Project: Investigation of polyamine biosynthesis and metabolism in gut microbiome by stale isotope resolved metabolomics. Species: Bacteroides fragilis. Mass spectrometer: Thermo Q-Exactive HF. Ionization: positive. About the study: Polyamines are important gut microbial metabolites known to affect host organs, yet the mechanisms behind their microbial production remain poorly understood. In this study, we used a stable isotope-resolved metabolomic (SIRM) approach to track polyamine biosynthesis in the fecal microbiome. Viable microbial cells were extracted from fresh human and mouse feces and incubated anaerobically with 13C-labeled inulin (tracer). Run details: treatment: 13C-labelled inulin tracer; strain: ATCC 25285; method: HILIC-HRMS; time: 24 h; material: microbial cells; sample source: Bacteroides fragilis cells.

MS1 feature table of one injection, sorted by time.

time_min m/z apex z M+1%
16.55 102.1280 4.3e6 - -
16.56 70.0657 5.4e6 - -
16.61 130.0974 7.1e7 1 6
16.61 173.1033 6.7e6 - -
16.62 175.1186 2.6e8 - -
16.62 127.0979 3.4e7 1 6
16.62 349.2302 4.9e6 - -
16.62 176.1159 4.2e6 1 7
16.62 174.0873 4.0e6 - -
16.62 145.1083 3.8e6 - -
16.64 129.1135 5.3e6 - -
16.65 112.0871 9.7e6 - -
16.65 88.0761 6.5e6 - -
16.65 70.0657 5.7e6 - -
16.70 88.0762 6.2e6 - -
16.70 129.1135 5.0e6 - -
16.70 118.0867 3.6e6 - -
16.75 70.0657 3.6e6 - -
16.75 88.0761 6.9e6 - -
16.77 70.0657 3.9e6 - -
16.79 118.0866 3.7e6 - -
16.79 102.1280 4.4e6 - -
16.95 102.1280 4.4e6 - -
16.98 88.0761 6.5e6 - -
16.98 102.1280 4.3e6 - -
17.02 88.0761 6.6e6 - -
17.02 102.1280 4.6e6 - -
17.02 59.0611 3.5e6 - -
17.06 88.0761 6.5e6 - -
17.07 88.0761 6.5e6 - -
17.09 59.0611 3.4e6 - -
17.09 102.1280 4.5e6 - -
17.15 102.1280 4.1e6 - -
17.17 102.1281 4.2e6 - -
17.22 214.1295 4.1e7 1 9
17.23 244.1402 7.5e6 - -
17.23 59.0611 3.3e6 - -
17.27 59.0611 3.3e6 1 3
17.35 88.0761 6.3e6 - -
17.35 102.1280 4.2e6 - -
17.42 88.0761 6.3e6 - -
17.45 102.1280 4.4e6 - -
17.45 118.0864 4.3e6 - -
17.49 88.0762 6.1e6 - -
17.52 88.0762 6.2e6 - -
17.52 102.1280 4.2e6 - -
17.55 88.0761 6.3e6 - -
17.63 88.0762 6.1e6 - -
17.68 88.0761 6.0e6 - -
17.72 88.0761 6.2e6 1 5
17.74 102.1280 4.1e6 - -
17.78 88.0761 6.1e6 - -
17.83 88.0761 6.1e6 - -
17.83 102.1280 4.0e6 - -
17.87 88.0761 5.8e6 - -
17.90 88.0762 5.5e6 - -
17.92 88.0761 6.0e6 - -
17.97 88.0761 6.0e6 - -
18.02 88.0761 6.0e6 - -
18.04 102.1280 4.0e6 1 0
18.06 88.0762 6.1e6 - -
18.18 102.1280 3.7e6 - -
18.19 100.0760 7.6e6 - -
18.20 102.1280 4.0e6 - -
18.21 88.0761 6.0e6 - -
18.24 88.0761 5.8e6 - -
18.28 88.0761 6.0e6 - -
18.28 102.1280 3.8e6 - -
18.35 88.0762 6.0e6 - -
18.36 102.1280 4.0e6 - -
18.38 88.0761 6.0e6 - -
18.42 100.0760 7.6e6 1 6
18.47 88.0761 5.9e6 - -
18.49 88.0761 5.9e6 - -
18.51 102.1280 3.8e6 - -
18.55 88.0760 5.6e6 - -
18.56 88.0761 5.9e6 - -
18.59 102.1280 3.7e6 - -
18.60 102.1280 3.6e6 - -
18.61 88.0761 5.8e6 - -
18.62 88.0762 5.7e6 - -
18.65 100.0760 7.6e6 1 6
18.69 88.0761 5.8e6 1 0
18.75 88.0761 5.8e6 - -
18.80 88.0761 6.0e6 - -
18.88 102.1280 3.9e6 - -
18.96 88.0761 6.0e6 - -
18.97 102.1280 3.9e6 1 7
19.01 102.1281 3.5e6 - -
19.02 88.0761 6.1e6 - -
19.03 88.0762 5.8e6 1 0
19.09 102.1280 3.8e6 1 0
19.09 88.0761 6.0e6 - -
19.12 100.0760 7.7e6 - -
19.12 102.1280 3.7e6 - -
19.14 88.0762 5.6e6 1 4
19.16 88.0762 5.9e6 - -
19.20 88.0762 5.6e6 - -
19.22 88.0761 6.0e6 - -
19.22 102.1280 3.8e6 - -
19.27 102.1280 3.5e6 - -
19.28 88.0762 5.8e6 - -
19.30 102.1280 3.7e6 - -
19.34 88.0761 5.9e6 - -
19.36 88.0761 5.9e6 - -
19.38 88.0761 5.8e6 - -
19.42 88.0761 5.9e6 - -
19.44 88.0761 6.1e6 1 0
19.47 102.1280 3.7e6 1 0
19.49 88.0762 5.6e6 - -
19.51 102.1280 3.7e6 - -
19.51 88.0761 5.9e6 - -
19.57 88.0761 6.0e6 - -
19.59 102.1280 3.6e6 - -
19.61 100.0760 7.5e6 - -
19.61 88.0761 6.1e6 1 5
19.66 88.0761 5.7e6 1 5
19.67 100.0760 7.4e6 - -
19.69 102.1280 3.7e6 - -
19.71 100.0760 7.2e6 1 0
19.72 102.1280 3.7e6 - -
19.73 100.0760 7.8e6 - -
19.75 88.0761 5.9e6 - -
19.80 100.0761 7.2e6 - -
19.80 88.0761 5.9e6 1 0
19.90 88.0761 5.8e6 - -
19.95 88.0761 5.8e6 1 0
19.96 88.0761 5.9e6 - -
20.13 88.0761 5.8e6 - -
20.14 88.0761 5.7e6 - -
20.14 102.1280 3.4e6 - -
20.17 102.1280 3.8e6 - -
20.20 88.0762 5.6e6 - -
20.20 88.0761 5.8e6 1 5
20.26 88.0761 5.9e6 - -
20.30 88.0761 5.8e6 - -
20.32 102.1280 3.7e6 1 6
20.36 102.1280 3.5e6 - -
20.38 88.0761 5.6e6 - -
20.39 88.0761 5.6e6 - -
20.46 88.0761 5.8e6 - -
20.49 102.1280 3.7e6 - -
20.50 88.0761 5.8e6 - -
20.54 88.0761 5.6e6 - -
20.64 88.0762 5.5e6 - -
20.77 88.0761 5.8e6 - -
20.78 102.1280 3.3e6 1 0
20.80 88.0761 5.7e6 - -
20.81 100.0760 7.2e6 - -
20.87 88.0761 5.6e6 - -
20.87 102.1280 3.5e6 1 6
20.93 88.0761 5.7e6 - -
20.94 88.0762 5.3e6 - -
20.97 118.0863 3.2e6 - -
20.97 88.0761 5.5e6 - -
20.98 102.1280 3.3e6 1 0
20.99 100.0760 7.2e6 - -
21.00 128.9535 3.3e6 1 1
